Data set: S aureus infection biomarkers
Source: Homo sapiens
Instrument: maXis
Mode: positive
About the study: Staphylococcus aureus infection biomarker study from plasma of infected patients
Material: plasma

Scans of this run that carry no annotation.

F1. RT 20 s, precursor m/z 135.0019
91.054 15
94.041 19
107.048 15
110.035 75
118.062 7
119.034 100
120.004 7

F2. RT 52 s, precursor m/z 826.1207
146.059 3
188.071 43
189.074 5
205.097 10
206.101 2
540.008 3
622.030 100
623.032 13
624.039 2

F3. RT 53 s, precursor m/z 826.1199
144.079 1
146.059 3
159.091 1
188.069 43
189.073 5
203.052 2
205.097 11
540.005 2
622.027 100
623.030 16
624.040 2

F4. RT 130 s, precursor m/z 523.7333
98.023 8
102.056 24
110.069 63
111.071 10
138.066 8
139.050 11
152.085 10
155.083 13
156.075 13
157.057 9
181.058 15
183.077 12
187.065 9
198.087 12
199.068 22
217.081 100
218.088 13
222.095 9
225.095 20
235.081 8
239.117 13
245.075 20
249.097 22
253.084 16
256.094 10
267.114 11
284.135 11
306.118 14

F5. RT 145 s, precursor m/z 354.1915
119.067 2
133.070 3
148.050 62
148.087 10
149.052 2
176.027 2
176.081 100
177.085 7
191.109 2
354.194 20

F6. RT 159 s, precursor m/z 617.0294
110.071 49
129.098 100
135.010 28
146.057 29
175.083 32
217.086 34
223.107 62
228.932 30
253.093 42
287.953 29
292.165 35
324.133 41
327.130 29
343.162 33
444.891 28
475.995 30
540.007 64
550.467 28
558.007 36

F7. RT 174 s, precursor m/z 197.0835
91.050 4
92.062 2
98.987 2
104.023 1
104.047 5
114.000 2
117.054 4
118.063 58
119.029 2
119.071 45
120.075 3
127.020 2
129.012 1
130.066 5
138.009 2
139.008 2
140.026 9
142.023 2
145.086 4
152.019 2
154.041 100
155.045 7
156.038 26
166.042 2
167.035 3
168.053 2
195.068 7
197.082 20

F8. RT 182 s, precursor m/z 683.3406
121.028 18
126.054 21
138.055 43
151.039 12
154.048 10
167.032 35
168.065 23
172.058 11
179.035 16
184.061 10
186.076 58
196.060 12
197.042 40
203.100 14
204.088 78
214.070 14
215.054 21
239.113 11
274.091 100
290.156 15
292.100 28
308.171 25
309.172 11
396.264 19
409.216 10
483.287 15
496.244 11
622.042 19

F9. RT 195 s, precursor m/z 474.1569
97.010 7
103.037 5
108.048 5
113.021 14
129.101 7
131.031 6
141.020 4
157.066 16
158.065 4
159.032 4
161.059 5
171.075 5
183.080 41
184.079 5
207.083 4
233.097 6
234.047 6
234.100 6
239.048 14
240.060 5
241.065 6
242.069 4
267.082 9
268.087 6
298.126 84
299.131 16
300.120 4
474.158 100

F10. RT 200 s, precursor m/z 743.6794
120.080 52
169.059 21
183.148 25
213.051 16
214.119 23
230.077 43
240.134 100
268.129 41
337.150 69
344.181 31
354.177 18
382.172 43
480.172 18
497.198 52
504.769 40
505.274 19
578.306 43
578.808 28
680.350 87
680.853 67
681.351 31
694.364 17
735.865 16
736.365 19
737.669 22
738.007 19
740.283 16
743.677 16

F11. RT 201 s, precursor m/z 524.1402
113.057 2
127.041 1
129.102 2
143.031 52
144.032 3
157.088 1
167.068 1
185.080 2
202.068 100
203.072 7
204.073 2
207.063 3
265.108 9
362.095 2
524.139 12

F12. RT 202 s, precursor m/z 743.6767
120.080 58
169.059 13
177.100 14
183.148 22
185.055 24
202.081 14
211.145 16
213.050 12
214.116 20
230.076 33
240.134 100
268.128 44
312.120 13
337.149 53
344.178 36
382.170 26
480.172 16
497.196 36
498.189 17
504.766 23
505.270 15
578.305 24
578.800 17
651.842 13
680.348 61
680.849 47
681.344 23
694.365 22

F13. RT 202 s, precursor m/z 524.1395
113.056 4
143.030 43
144.032 4
157.108 1
184.093 2
185.088 1
199.136 1
202.067 100
203.071 5
207.065 2
265.075 2
265.104 5
282.013 2
283.107 2
362.074 3
389.155 1
524.136 14

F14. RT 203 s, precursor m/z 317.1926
98.982 4
100.991 4
118.999 5
145.017 11
161.012 6
163.025 16
177.034 6
181.038 14
183.075 5
189.038 23
207.054 53
211.044 6
218.107 6
225.059 10
227.111 7
233.070 23
246.132 5
251.075 28
252.083 7
255.074 5
256.091 8
277.094 46
278.096 9
301.157 6
303.110 11
315.146 10
315.185 6
317.193 100

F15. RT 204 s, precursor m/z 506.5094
84.076 6
102.053 8
104.050 9
120.080 6
129.101 100
139.085 6
153.102 5
184.108 7
185.088 14
197.126 7
199.113 6
201.082 16
209.092 11
213.085 23
215.138 16
216.134 6
219.082 7
221.126 5
226.119 27
240.131 16
244.127 13
250.119 7
258.144 8
260.197 8
331.202 5
344.123 8
373.181 8
391.201 6

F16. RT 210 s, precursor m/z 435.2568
141.054 2
186.992 2
195.012 3
223.040 11
224.038 2
238.058 2
253.076 8
257.017 2
373.224 4
419.115 12
421.120 3
433.259 2
435.256 100

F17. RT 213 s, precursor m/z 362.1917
149.026 17
183.100 13
187.972 13
189.042 14
207.050 29
215.003 35
221.015 16
233.009 20
251.022 79
251.088 16
252.023 22
267.024 15
268.014 13
269.032 100
277.095 19
297.183 18
301.160 12
303.186 19
321.122 17

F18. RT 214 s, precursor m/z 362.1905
87.031 43
161.069 61
181.046 46
233.018 56
246.913 45
251.016 76
299.147 100

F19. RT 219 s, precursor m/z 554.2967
120.080 5
129.101 29
130.066 6
132.072 6
146.060 17
159.091 12
187.089 5
188.070 100
189.075 8
195.112 17
197.125 31
199.106 20
205.099 20
210.157 6
227.101 18
239.123 6
240.132 14
241.140 6
270.126 7
316.128 12
324.153 14
325.183 7
353.177 12
407.218 6
431.181 12
528.247 17
529.248 7
552.344 8

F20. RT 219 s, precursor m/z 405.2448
132.040 4
136.053 2
138.052 2
148.047 11
148.088 4
149.052 5
149.085 1
159.056 1
176.032 2
176.081 29
177.083 9
197.072 1
207.056 1
218.991 5
229.093 1
233.068 2
237.004 7
239.075 2
247.082 1
264.999 1
285.083 2
311.006 1
339.220 1
377.166 1
393.970 1
403.172 3
403.230 4
405.245 100

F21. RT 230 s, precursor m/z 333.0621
169.084 3
170.100 4
183.100 3
196.077 4
197.079 5
198.077 6
209.105 3
210.089 4
211.089 3
212.094 17
213.101 28
214.105 4
225.068 10
226.073 45
227.077 5
227.116 11
228.121 4
229.098 17
237.103 8
238.084 3
240.091 17
241.096 100
242.099 14
255.111 24
256.118 4
257.128 4
283.107 16
333.064 5

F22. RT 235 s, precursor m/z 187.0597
77.035 1
87.001 2
92.051 2
104.049 14
105.056 13
106.058 2
112.006 8
113.014 4
114.004 2
115.009 3
127.018 10
128.021 2
129.013 3
130.020 1
139.006 3
140.025 100
141.000 5
141.029 7
142.022 36
143.025 4

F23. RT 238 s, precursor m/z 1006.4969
110.068 14
155.082 11
263.138 100
264.142 21
273.134 10
302.139 10
310.134 9
311.137 10
367.233 36
382.205 10
395.226 36
396.233 12
400.199 16
409.213 12
418.209 10
464.212 32
492.225 8
492.253 9
549.304 13
563.277 24
634.281 9
733.337 9
764.348 9
792.335 12
808.878 28
809.381 26
809.870 10
1006.502 53

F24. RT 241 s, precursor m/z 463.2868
137.059 3
138.062 2
164.071 1
175.075 1
176.079 1
195.086 1
202.979 1
203.069 19
211.144 1
268.026 1
288.159 16
289.162 2
290.165 1
461.270 3
463.287 100

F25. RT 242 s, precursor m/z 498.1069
103.036 2
107.048 7
113.022 4
131.047 3
132.057 2
141.017 7
145.064 23
158.976 36
159.024 2
159.979 3
160.973 19
161.977 2
196.990 12
198.990 5
257.060 2
275.013 19
276.020 2
277.010 13
279.006 2
291.032 100
292.034 18
293.031 55
294.030 6
295.027 2
303.006 11
305.008 7
321.020 8
323.015 6

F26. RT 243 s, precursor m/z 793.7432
131.116 11
183.150 25
185.090 8
197.126 13
201.123 7
203.068 9
211.143 26
213.047 7
213.084 100
214.088 9
242.153 10
280.156 6
282.105 7
284.122 34
285.127 9
339.165 6
339.206 28
399.146 6
417.125 9
425.131 11
443.143 18
486.185 8
502.290 6
514.176 27
515.182 8
615.318 6
763.939 14
764.437 15

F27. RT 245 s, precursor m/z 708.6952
101.068 16
104.052 26
115.085 19
129.101 87
150.057 30
197.128 23
198.127 21
225.121 24
226.118 56
227.120 15
239.148 28
240.134 47
257.158 15
260.103 26
261.089 22
278.117 20
324.153 15
353.181 44
358.144 49
375.172 47
481.274 21
552.350 17
553.344 13
562.337 22
580.344 100
581.347 39
638.333 18
677.391 15

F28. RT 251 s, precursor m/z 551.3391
160.037 5
217.103 4
244.080 5
373.239 10
375.256 15
376.257 5
451.143 4
549.265 4
549.313 10
551.337 100

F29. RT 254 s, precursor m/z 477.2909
105.070 12
119.088 8
121.101 9
123.116 7
131.085 8
133.100 16
135.116 21
141.018 15
145.099 11
149.135 9
159.116 13
161.131 9
171.118 7
173.129 18
175.150 23
187.145 20
188.146 14
189.166 12
199.151 12
201.167 15
213.171 13
215.175 14
227.183 10
241.189 13
281.240 10
283.240 100
284.241 9
475.245 8

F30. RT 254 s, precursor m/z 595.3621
344.175 16
345.174 7
372.007 5
593.362 14
595.367 100

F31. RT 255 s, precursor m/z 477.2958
54.932 15
105.069 33
107.085 20
141.018 25
145.104 28
146.124 16
147.114 31
149.131 24
159.111 15
171.096 21
175.148 27
176.144 16
183.992 16
187.146 29
199.146 16
215.178 25
227.167 20
265.102 18
283.241 100
284.250 33
452.219 18

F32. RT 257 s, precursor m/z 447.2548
163.107 3
290.045 4
337.192 3
387.235 31
388.234 10
389.249 3
447.255 100

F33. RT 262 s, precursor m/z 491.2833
135.112 6
149.134 7
163.079 5
169.061 5
211.142 4
229.081 17
255.213 8
257.224 6
299.236 18
313.094 5
314.174 4
317.249 18
431.256 29
432.269 7
491.286 100

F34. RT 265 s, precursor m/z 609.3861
120.081 3
136.077 2
137.091 2
176.940 2
180.101 20
219.053 2
287.133 3
288.143 2
303.176 5
330.155 3
331.162 2
357.166 2
358.188 5
381.110 2
446.865 3
470.039 2
609.380 100

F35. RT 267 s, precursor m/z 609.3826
124.072 4
133.086 3
164.066 4
180.101 100
181.106 9
182.078 4
281.109 3
301.155 5
303.169 27
304.160 3
347.163 4
357.181 4
358.187 11
486.266 3
607.370 5
609.382 99

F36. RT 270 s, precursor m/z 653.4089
185.094 5
247.087 5
299.139 6
302.125 6
328.139 4
443.142 5
447.165 5
538.268 4
651.202 5
651.392 10
653.406 100

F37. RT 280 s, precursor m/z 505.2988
142.945 4
216.091 4
309.127 5
345.154 3
387.232 7
445.275 21
446.279 4
485.202 3
505.297 100

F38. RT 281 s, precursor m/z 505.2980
185.140 4
209.088 4
445.280 25
446.282 8
505.301 100

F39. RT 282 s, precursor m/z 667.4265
120.080 3
147.105 3
188.069 8
205.096 6
211.155 2
233.093 7
234.094 2
255.108 2
315.132 12
316.130 6
529.215 4
622.026 6
667.426 100

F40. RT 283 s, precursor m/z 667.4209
120.078 3
174.086 4
188.067 3
205.098 8
233.094 9
246.977 3
269.092 4
291.096 4
297.125 3
315.100 15
315.135 15
316.098 5
334.104 3
425.144 4
443.100 3
443.146 4
461.186 3
512.198 3
528.198 4
622.038 9
665.412 5
667.425 100

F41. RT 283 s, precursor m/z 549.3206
154.992 4
157.094 4
184.073 4
232.973 9
322.937 4
431.248 6
447.269 5
489.303 12
490.315 6
547.342 4
549.324 100

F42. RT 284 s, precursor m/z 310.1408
91.053 1
128.063 2
129.069 13
130.072 2
158.975 1
159.977 1
160.972 100
161.976 10
162.968 15
163.971 2
198.987 1
205.094 1
242.070 1
277.037 4

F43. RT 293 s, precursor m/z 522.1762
109.043 5
123.057 7
135.061 9
137.022 10
147.055 5
148.067 17
149.074 7
150.051 5
151.038 14
163.090 8
175.040 6
176.083 12
177.091 13
178.102 29
184.073 4
190.103 59
191.108 34
192.117 100
193.120 10
208.113 11
298.126 4
328.132 64
329.137 14
330.147 51
331.156 9
346.142 28
347.143 5
522.179 5

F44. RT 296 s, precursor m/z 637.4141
203.116 4
253.186 4
287.133 4
291.112 5
370.147 4
514.214 5
637.415 100

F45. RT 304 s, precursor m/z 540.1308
122.098 6
140.018 5
167.044 5
176.051 16
177.057 23
182.043 28
198.015 6
199.027 6
200.054 6
220.041 100
221.049 43
222.015 5
238.050 7
307.975 5
319.050 30
320.076 6
320.112 10
356.111 5
364.099 9
397.086 9

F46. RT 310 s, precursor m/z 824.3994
102.056 6
110.070 9
120.080 45
121.086 5
129.102 20
130.066 6
136.075 10
144.078 7
159.089 15
187.070 10
187.108 9
199.107 5
207.078 7
207.112 100
208.115 11
226.116 5
227.099 11
228.108 5
235.108 28
240.130 9
244.095 12
272.128 5
287.139 5
300.155 6
332.103 6
340.165 6
355.205 5
696.813 6

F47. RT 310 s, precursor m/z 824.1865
96.078 6
110.068 21
115.085 8
120.079 57
121.086 6
129.102 19
136.075 10
137.078 8
144.082 7
159.091 27
172.115 6
187.068 14
207.113 100
208.120 29
209.093 8
212.112 6
227.098 10
233.165 10
235.106 23
244.083 7
245.087 7
257.138 6
295.144 8
310.171 7
313.121 7
315.125 9
355.196 9
382.178 7

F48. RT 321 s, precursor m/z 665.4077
120.082 5
129.107 6
215.130 5
217.077 11
233.093 6
240.132 8
299.137 5
329.151 5
605.382 9
621.353 6
622.024 12
665.406 100

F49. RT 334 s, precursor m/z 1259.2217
120.075 9
129.098 9
136.075 19
147.076 14
169.096 16
212.101 9
216.098 9
219.148 6
230.113 12
242.144 6
248.122 49
249.124 7
270.141 12
271.146 7
276.135 8
288.154 15
311.132 6
330.178 7
365.180 6
377.182 6
383.184 6
398.201 19
416.212 100
417.214 26
440.208 20
529.275 6
538.272 7
544.267 19

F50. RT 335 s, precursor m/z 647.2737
159.093 4
190.084 8
205.093 4
207.110 6
227.116 6
253.096 3
255.115 6
257.129 5
267.107 4
269.120 7
271.105 3
271.134 5
284.112 7
285.122 7
286.131 5
299.093 12
299.136 100
300.137 20
301.115 6
327.130 9
381.148 5
383.155 4
409.195 3
414.176 3
441.162 9
443.178 11
644.018 4
647.279 8

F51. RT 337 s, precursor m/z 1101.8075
120.080 43
129.102 9
130.047 8
136.077 37
147.075 24
169.097 8
173.126 8
187.108 6
201.123 8
216.098 9
229.120 8
230.115 14
234.121 8
248.125 45
270.143 12
276.129 7
288.157 13
330.180 7
376.188 7
398.206 14
399.212 7
416.214 100
417.217 28
418.224 7
440.215 30
441.209 8
544.277 7
702.342 17
